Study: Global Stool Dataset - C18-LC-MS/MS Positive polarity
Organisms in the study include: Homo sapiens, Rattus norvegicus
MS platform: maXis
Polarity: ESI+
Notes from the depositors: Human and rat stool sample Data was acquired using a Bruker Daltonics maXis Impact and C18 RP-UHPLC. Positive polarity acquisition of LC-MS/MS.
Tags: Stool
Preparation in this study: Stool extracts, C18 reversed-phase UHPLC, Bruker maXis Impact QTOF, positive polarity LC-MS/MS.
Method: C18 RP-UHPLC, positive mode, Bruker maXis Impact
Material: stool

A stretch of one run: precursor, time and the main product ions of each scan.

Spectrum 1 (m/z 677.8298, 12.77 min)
peakList <- data.frame(MZ = c(117.093, 157.102, 157.123, 175.135, 186.126, 313.201, 322.207, 351.225, 371.242, 380.246, 380.747, 389.251, 390.255, 409.265, 409.770, 429.284, 437.269, 438.288, 447.293, 467.313, 467.811, 496.333, 497.335, 505.339, 506.343, 525.355, 563.381, 621.423),
  ab = c(61, 50, 33, 45, 54, 42, 48, 32, 36, 50, 30, 100, 32, 32, 33, 32, 27, 42, 70, 73, 46, 70, 31, 74, 28, 28, 49, 51))

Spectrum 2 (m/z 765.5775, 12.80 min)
peakList <- data.frame(MZ = c(113.063, 149.137, 163.149, 199.149, 201.162, 203.181, 215.183, 221.147, 227.147, 241.167, 245.147, 247.168, 261.191, 297.233, 309.255, 309.299, 337.252, 338.258, 339.279, 340.270, 355.264, 356.269, 357.281, 358.283, 373.278, 455.342, 729.545, 730.554),
  ab = c(7, 10, 8, 12, 9, 9, 15, 8, 8, 7, 13, 9, 10, 8, 38, 8, 28, 8, 10, 8, 71, 32, 100, 33, 29, 8, 37, 16))

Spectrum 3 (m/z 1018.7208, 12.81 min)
peakList <- data.frame(MZ = c(99.084, 117.088, 157.125, 175.137, 186.122, 197.124, 215.160, 233.170, 244.165, 302.207, 317.100, 322.228, 331.205, 389.243, 447.340, 448.291, 505.324, 563.387, 564.378, 621.412, 622.402, 679.471, 737.504, 795.551, 853.594, 854.590, 919.477, 1018.715),
  ab = c(10, 14, 17, 26, 10, 10, 11, 11, 15, 13, 10, 10, 11, 22, 11, 11, 20, 14, 12, 30, 13, 14, 13, 22, 24, 15, 13, 100))

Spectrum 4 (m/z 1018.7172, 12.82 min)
peakList <- data.frame(MZ = c(115.076, 157.100, 157.126, 186.123, 195.142, 197.113, 215.144, 233.180, 244.163, 273.195, 331.226, 447.296, 505.332, 563.384, 564.403, 621.416, 622.440, 677.438, 679.473, 680.466, 737.501, 738.517, 852.180, 853.598, 911.636, 912.634, 969.673, 1018.717),
  ab = c(14, 30, 17, 13, 13, 14, 19, 12, 19, 19, 18, 24, 12, 20, 13, 21, 12, 14, 34, 21, 27, 16, 12, 19, 21, 16, 18, 100))

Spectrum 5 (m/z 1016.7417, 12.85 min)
peakList <- data.frame(MZ = c(99.080, 115.075, 117.092, 157.125, 175.136, 186.124, 206.134, 233.174, 251.183, 293.213, 389.256, 447.293, 506.345, 561.346, 563.380, 564.389, 619.406, 621.416, 622.438, 679.464, 679.527, 680.554, 681.458, 737.505, 795.552, 796.544, 853.587, 913.602),
  ab = c(44, 60, 46, 79, 76, 68, 41, 100, 31, 33, 33, 78, 38, 34, 51, 44, 30, 70, 31, 45, 40, 37, 38, 65, 81, 36, 44, 30))

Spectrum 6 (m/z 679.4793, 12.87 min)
peakList <- data.frame(MZ = c(115.076, 117.090, 157.122, 175.134, 186.126, 233.176, 331.211, 351.225, 380.247, 380.747, 389.251, 390.251, 409.267, 409.775, 429.287, 438.292, 438.792, 447.293, 448.301, 467.313, 467.808, 496.329, 505.340, 525.355, 525.855, 563.385, 621.428, 641.446),
  ab = c(26, 32, 29, 56, 26, 27, 27, 38, 36, 44, 69, 43, 100, 28, 36, 93, 47, 79, 30, 71, 48, 53, 39, 64, 25, 30, 45, 27))

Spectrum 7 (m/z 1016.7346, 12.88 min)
peakList <- data.frame(MZ = c(115.077, 117.090, 157.124, 175.134, 186.123, 206.142, 215.140, 215.161, 233.173, 234.179, 235.158, 331.210, 349.268, 389.252, 390.256, 447.302, 505.335, 563.382, 619.451, 621.414, 679.450, 680.466, 737.499, 795.543, 796.568, 853.585, 911.631, 969.628),
  ab = c(38, 40, 60, 91, 71, 29, 51, 47, 55, 28, 34, 37, 30, 35, 31, 67, 35, 30, 34, 36, 100, 34, 64, 45, 29, 46, 59, 29))

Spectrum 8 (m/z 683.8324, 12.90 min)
peakList <- data.frame(MZ = c(99.082, 117.090, 175.134, 176.136, 186.122, 215.167, 233.173, 313.201, 351.727, 380.251, 389.257, 409.266, 409.779, 438.294, 447.295, 467.310, 467.813, 496.330, 503.322, 505.338, 506.346, 525.352, 554.388, 554.876, 563.382, 564.388, 621.416, 679.470),
  ab = c(29, 54, 40, 23, 45, 23, 23, 35, 23, 35, 35, 43, 32, 51, 100, 60, 30, 23, 27, 61, 33, 36, 31, 23, 52, 30, 54, 39))

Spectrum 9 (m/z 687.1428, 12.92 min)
peakList <- data.frame(MZ = c(117.091, 175.134, 186.121, 233.177, 322.206, 331.213, 351.228, 380.249, 389.254, 409.268, 429.287, 438.294, 438.789, 439.291, 447.296, 448.296, 467.314, 496.329, 496.844, 505.341, 525.353, 525.860, 563.377, 621.422, 622.433, 679.464, 680.478, 687.143),
  ab = c(11, 10, 10, 10, 7, 10, 9, 9, 7, 12, 5, 7, 8, 5, 20, 6, 17, 10, 7, 11, 7, 7, 9, 10, 7, 10, 6, 100))

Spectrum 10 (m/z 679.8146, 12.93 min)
peakList <- data.frame(MZ = c(117.092, 157.105, 175.131, 186.125, 233.176, 244.164, 255.158, 351.227, 371.241, 380.247, 380.749, 389.253, 409.269, 409.774, 429.282, 438.291, 438.795, 447.298, 467.311, 467.817, 496.335, 496.836, 505.340, 525.353, 525.864, 554.373, 563.382, 621.421),
  ab = c(57, 37, 97, 89, 34, 38, 29, 36, 29, 61, 64, 88, 60, 35, 40, 71, 38, 100, 36, 32, 64, 40, 63, 26, 28, 36, 65, 54))

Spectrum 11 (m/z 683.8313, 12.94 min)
peakList <- data.frame(MZ = c(117.091, 157.106, 174.068, 186.128, 232.115, 233.177, 313.201, 322.210, 331.209, 380.245, 380.752, 389.253, 409.268, 409.763, 438.294, 447.295, 467.311, 467.814, 468.313, 496.334, 505.343, 545.361, 554.878, 563.382, 564.372, 621.424, 622.421, 679.466),
  ab = c(71, 48, 31, 40, 36, 41, 88, 37, 40, 38, 33, 70, 66, 41, 82, 100, 33, 39, 32, 55, 81, 37, 36, 53, 43, 80, 32, 33))

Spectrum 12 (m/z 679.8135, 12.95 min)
peakList <- data.frame(MZ = c(117.092, 157.104, 157.124, 175.135, 186.125, 215.144, 313.198, 331.213, 371.242, 380.249, 380.748, 389.257, 409.269, 409.774, 438.289, 438.793, 447.297, 448.301, 467.314, 467.810, 496.335, 496.832, 505.338, 506.346, 525.360, 554.377, 563.383, 621.424),
  ab = c(77, 33, 27, 68, 60, 36, 33, 48, 29, 60, 46, 66, 100, 57, 83, 68, 98, 34, 53, 36, 62, 30, 79, 28, 29, 43, 65, 44))

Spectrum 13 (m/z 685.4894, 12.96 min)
peakList <- data.frame(MZ = c(117.091, 157.104, 175.132, 186.121, 313.201, 322.197, 342.217, 351.226, 380.246, 389.254, 409.267, 409.770, 438.291, 438.788, 447.299, 466.307, 467.313, 467.812, 496.330, 496.834, 505.339, 506.333, 525.359, 563.376, 621.423, 679.472, 680.463, 685.494),
  ab = c(47, 31, 65, 42, 69, 34, 35, 70, 60, 55, 97, 34, 71, 32, 78, 32, 100, 44, 59, 38, 81, 43, 41, 48, 79, 68, 31, 45))

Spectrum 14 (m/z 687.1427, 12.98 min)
peakList <- data.frame(MZ = c(115.075, 117.093, 175.133, 186.121, 273.186, 313.203, 331.210, 351.231, 371.241, 380.250, 389.256, 390.254, 409.274, 438.295, 438.797, 447.294, 467.312, 496.334, 496.833, 503.308, 505.332, 525.357, 563.379, 583.894, 621.421, 679.470, 685.502, 687.142),
  ab = c(5, 5, 10, 4, 4, 6, 5, 6, 5, 9, 12, 4, 7, 10, 5, 11, 7, 8, 4, 6, 12, 4, 6, 5, 11, 8, 4, 100))

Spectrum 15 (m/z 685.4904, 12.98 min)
peakList <- data.frame(MZ = c(99.079, 117.093, 157.106, 157.123, 175.134, 186.126, 233.171, 331.212, 342.224, 351.225, 357.204, 380.249, 380.758, 389.253, 409.270, 409.772, 438.289, 447.297, 448.295, 467.311, 496.335, 496.835, 505.338, 525.357, 563.378, 621.421, 679.466, 680.470),
  ab = c(32, 60, 44, 35, 35, 49, 40, 32, 32, 42, 32, 53, 32, 69, 74, 33, 79, 80, 38, 59, 37, 49, 53, 42, 39, 62, 100, 35))

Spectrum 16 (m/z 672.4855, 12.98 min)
peakList <- data.frame(MZ = c(108.086, 115.076, 117.091, 137.106, 157.121, 159.137, 166.127, 175.132, 176.131, 186.124, 195.146, 206.143, 215.146, 233.173, 244.165, 255.165, 291.216, 293.218, 371.240, 389.248, 390.258, 429.287, 447.295, 505.335, 506.350, 563.384, 564.385, 621.424),
  ab = c(65, 36, 64, 61, 45, 27, 47, 100, 25, 46, 41, 24, 25, 36, 20, 20, 36, 20, 24, 29, 24, 23, 74, 33, 28, 58, 23, 30))

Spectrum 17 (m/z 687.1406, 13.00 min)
peakList <- data.frame(MZ = c(117.092, 175.134, 313.206, 351.232, 371.244, 380.245, 389.251, 409.271, 409.776, 429.283, 438.290, 438.782, 447.296, 448.298, 467.311, 497.327, 505.341, 525.351, 525.885, 554.373, 554.877, 563.381, 564.393, 603.417, 621.423, 679.466, 680.469, 687.141),
  ab = c(9, 6, 9, 6, 5, 7, 11, 12, 7, 5, 7, 5, 12, 5, 12, 5, 8, 5, 4, 6, 4, 8, 5, 3, 8, 9, 4, 100))

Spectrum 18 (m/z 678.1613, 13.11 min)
peakList <- data.frame(MZ = c(117.091, 157.107, 159.137, 175.133, 186.124, 313.201, 331.207, 351.228, 380.247, 380.744, 389.252, 409.271, 409.765, 438.288, 438.787, 447.293, 448.298, 467.315, 467.812, 496.331, 496.834, 505.336, 525.348, 525.853, 554.373, 554.875, 563.381, 621.419),
  ab = c(40, 32, 22, 58, 50, 33, 37, 28, 57, 23, 100, 62, 30, 54, 26, 85, 23, 59, 26, 47, 44, 53, 59, 45, 34, 22, 38, 33))

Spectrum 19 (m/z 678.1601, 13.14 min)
peakList <- data.frame(MZ = c(115.077, 117.090, 157.102, 175.132, 186.121, 215.146, 233.175, 255.158, 331.211, 351.228, 371.241, 380.246, 380.751, 389.252, 409.269, 409.769, 438.290, 438.791, 447.297, 467.310, 467.813, 496.335, 496.832, 505.340, 525.355, 554.373, 563.380, 621.419),
  ab = c(40, 71, 50, 100, 39, 35, 45, 33, 36, 48, 55, 56, 32, 75, 81, 39, 82, 49, 96, 57, 53, 40, 36, 87, 43, 43, 45, 45))

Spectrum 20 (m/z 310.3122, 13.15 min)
peakList <- data.frame(MZ = c(97.033, 113.071, 126.967, 129.864, 133.972, 143.132, 146.972, 151.012, 156.996, 161.107, 163.147, 165.123, 187.880, 190.003, 190.099, 194.099, 196.862, 197.004, 204.913, 207.073, 212.037, 216.883, 220.859, 232.009, 256.269, 302.206, 308.375, 310.312),
  ab = c(9, 8, 9, 11, 8, 8, 11, 9, 9, 9, 9, 9, 9, 9, 8, 10, 9, 10, 12, 10, 8, 12, 8, 9, 22, 11, 9, 100))

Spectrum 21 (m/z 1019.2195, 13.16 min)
peakList <- data.frame(MZ = c(117.089, 157.124, 175.133, 176.137, 177.121, 186.119, 206.142, 215.144, 233.175, 244.163, 331.205, 389.257, 447.308, 448.295, 505.339, 563.384, 621.423, 679.461, 680.455, 737.518, 738.504, 795.559, 796.547, 853.610, 911.645, 969.679, 1016.244, 1019.217),
  ab = c(9, 5, 14, 5, 6, 9, 6, 14, 12, 7, 6, 8, 10, 8, 8, 18, 10, 13, 8, 7, 6, 15, 6, 8, 9, 8, 6, 100))

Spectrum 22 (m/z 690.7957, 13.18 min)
peakList <- data.frame(MZ = c(157.127, 174.075, 175.129, 203.093, 233.175, 247.037, 291.155, 307.111, 309.097, 365.144, 365.169, 389.250, 405.197, 423.201, 447.299, 505.339, 561.374, 563.364, 657.384, 686.807, 687.143, 687.380, 687.471, 687.813, 688.139, 688.480, 688.633, 688.814),
  ab = c(7, 8, 6, 7, 6, 6, 6, 6, 9, 9, 7, 6, 6, 9, 13, 7, 6, 8, 6, 27, 100, 9, 84, 78, 34, 15, 6, 6))

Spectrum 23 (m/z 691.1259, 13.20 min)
peakList <- data.frame(MZ = c(160.970, 174.074, 175.070, 191.021, 193.021, 232.119, 247.053, 249.060, 251.061, 290.153, 331.211, 423.185, 447.303, 481.233, 482.238, 505.339, 537.271, 563.390, 597.311, 621.430, 655.357, 673.383, 687.153, 687.474, 687.560, 687.808, 688.146, 688.480),
  ab = c(11, 23, 20, 13, 12, 14, 19, 22, 22, 11, 11, 13, 12, 13, 12, 23, 13, 13, 11, 18, 14, 11, 17, 83, 14, 100, 46, 21))

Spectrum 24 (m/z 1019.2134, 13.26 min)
peakList <- data.frame(MZ = c(117.090, 157.122, 175.135, 177.122, 186.124, 206.138, 216.153, 233.173, 235.164, 273.185, 313.201, 331.212, 389.251, 447.296, 505.342, 563.385, 564.386, 621.418, 679.465, 680.468, 737.500, 795.538, 853.582, 854.595, 911.621, 912.625, 969.674, 1019.212),
  ab = c(9, 10, 13, 6, 11, 5, 4, 7, 4, 8, 4, 4, 13, 7, 7, 9, 5, 11, 17, 6, 12, 9, 9, 6, 8, 5, 4, 100))

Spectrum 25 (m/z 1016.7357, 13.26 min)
peakList <- data.frame(MZ = c(115.075, 117.092, 157.101, 157.121, 175.132, 186.124, 206.140, 215.146, 233.174, 235.162, 244.164, 273.180, 291.218, 389.252, 447.295, 505.333, 563.379, 621.424, 622.427, 679.462, 680.467, 737.504, 738.506, 795.552, 796.557, 853.586, 911.640, 912.633),
  ab = c(29, 100, 47, 70, 76, 31, 35, 52, 50, 44, 47, 28, 30, 51, 55, 41, 76, 61, 33, 55, 30, 69, 43, 49, 34, 46, 38, 30))

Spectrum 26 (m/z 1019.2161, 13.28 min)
peakList <- data.frame(MZ = c(117.093, 157.103, 159.136, 175.133, 186.123, 206.139, 233.174, 264.187, 273.197, 293.199, 389.251, 447.295, 503.323, 505.343, 506.347, 563.383, 621.427, 679.462, 680.461, 737.507, 738.507, 795.544, 796.548, 853.592, 854.601, 911.632, 969.682, 1019.218),
  ab = c(6, 7, 6, 8, 8, 7, 7, 3, 6, 4, 8, 8, 5, 6, 4, 7, 4, 9, 5, 8, 7, 10, 4, 8, 4, 7, 5, 100))

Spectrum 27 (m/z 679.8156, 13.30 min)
peakList <- data.frame(MZ = c(117.091, 157.108, 157.118, 175.134, 186.124, 233.176, 255.157, 313.200, 331.213, 342.225, 351.229, 380.248, 380.753, 389.252, 409.269, 409.771, 429.287, 438.292, 438.792, 447.298, 448.300, 467.314, 467.813, 496.337, 505.336, 554.375, 563.383, 621.425),
  ab = c(50, 24, 22, 64, 43, 38, 23, 22, 22, 22, 35, 43, 31, 76, 71, 36, 24, 76, 39, 100, 25, 68, 36, 36, 77, 46, 60, 50))

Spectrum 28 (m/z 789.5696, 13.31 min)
peakList <- data.frame(MZ = c(117.097, 151.083, 174.077, 201.178, 203.093, 211.085, 242.121, 255.149, 323.074, 324.101, 358.275, 367.139, 397.272, 398.285, 415.284, 416.288, 429.271, 476.793, 525.354, 655.772, 687.138, 697.488, 705.686, 720.474, 786.997, 787.573, 787.845, 789.570),
  ab = c(2, 2, 2, 2, 2, 2, 2, 2, 2, 3, 4, 2, 4, 2, 9, 7, 2, 2, 2, 2, 2, 2, 2, 2, 3, 2, 2, 100))

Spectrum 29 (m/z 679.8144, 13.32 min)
peakList <- data.frame(MZ = c(108.088, 117.092, 157.105, 157.122, 175.133, 186.125, 233.175, 313.200, 331.209, 351.225, 371.240, 380.246, 389.252, 409.270, 409.770, 429.293, 438.292, 438.790, 447.297, 467.311, 467.812, 496.332, 496.835, 505.335, 525.350, 554.372, 563.383, 621.422),
  ab = c(26, 48, 32, 30, 54, 43, 38, 30, 29, 33, 43, 75, 64, 70, 45, 24, 100, 45, 88, 71, 39, 50, 37, 71, 40, 24, 37, 45))

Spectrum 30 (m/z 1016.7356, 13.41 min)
peakList <- data.frame(MZ = c(115.076, 117.090, 157.121, 175.135, 186.123, 206.139, 233.174, 235.156, 244.161, 331.225, 389.250, 447.301, 487.332, 505.335, 506.330, 563.384, 621.421, 622.413, 679.466, 737.514, 738.505, 795.537, 796.570, 853.587, 854.603, 855.575, 969.690, 970.659),
  ab = c(74, 87, 83, 100, 57, 55, 49, 45, 73, 72, 86, 63, 42, 96, 42, 62, 100, 42, 87, 76, 87, 53, 57, 81, 42, 38, 45, 40))
